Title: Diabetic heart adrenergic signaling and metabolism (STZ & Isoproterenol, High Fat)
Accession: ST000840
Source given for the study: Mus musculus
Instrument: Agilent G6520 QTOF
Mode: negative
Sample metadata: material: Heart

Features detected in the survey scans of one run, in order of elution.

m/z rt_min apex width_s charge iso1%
291.100 33.75 8.3e2 29 - -
274.054 33.76 1.2e3 94 - -
292.892 33.76 7.8e2 31 - -
600.237 33.78 7.5e2 45 - -
214.916 33.80 9.2e2 76 - -
195.813 33.83 7.8e2 31 - -
327.031 33.86 9.8e2 22 - -
330.978 33.86 8.8e2 25 - -
141.019 34.03 9.6e2 6 - -
202.056 34.03 7.6e2 26 - -
466.137 34.03 7.1e2 14 - -
330.920 34.04 1.3e3 28 - -
176.899 34.06 1.5e3 48 - -
197.808 34.13 9.9e2 9 - -
280.987 34.13 7.4e2 58 - -
212.083 34.14 7.4e2 42 - -
314.907 34.16 8.8e2 98 - -
318.152 34.19 6.8e2 27 - -
273.885 34.21 6.8e2 58 - -
332.917 34.23 7.6e2 69 - -
209.069 34.24 7.0e2 25 - -
329.289 34.26 1.0e3 47 1 25
345.086 34.26 8.8e2 8 - -
230.917 34.26 6.8e2 18 - -
263.008 34.28 1.4e3 30 - -
234.924 34.28 1.3e3 51 - -
265.150 34.28 9.4e2 48 - -
330.975 34.36 6.9e2 13 - -
260.922 34.38 7.4e2 18 - -
230.987 34.38 6.8e2 4 - -
291.101 34.39 8.0e2 6 - -
290.059 34.39 7.2e2 12 - -
636.213 34.41 1.1e3 57 - -
330.925 34.44 8.5e2 10 - -
174.957 34.44 8.1e2 10 - -
265.030 34.46 8.1e2 21 - -
984.997 34.46 8.0e2 61 - -
198.958 34.54 1.0e3 12 - -
1010.005 34.58 7.3e2 38 - -
234.926 34.59 1.1e3 24 - -
985.007 34.59 7.1e2 8 - -
141.014 34.63 8.4e2 10 - -
327.028 34.67 9.9e2 24 - -
966.009 34.67 7.7e2 8 - -
276.933 34.67 7.0e2 42 - -
330.919 34.69 9.3e2 15 - -
196.903 34.72 8.6e2 10 - -
227.202 34.79 7.9e2 54 - -
214.914 34.79 7.3e2 6 - -
209.067 34.86 7.8e2 16 - -
965.991 34.87 8.3e2 8 - -
263.007 34.91 9.7e2 4 - -
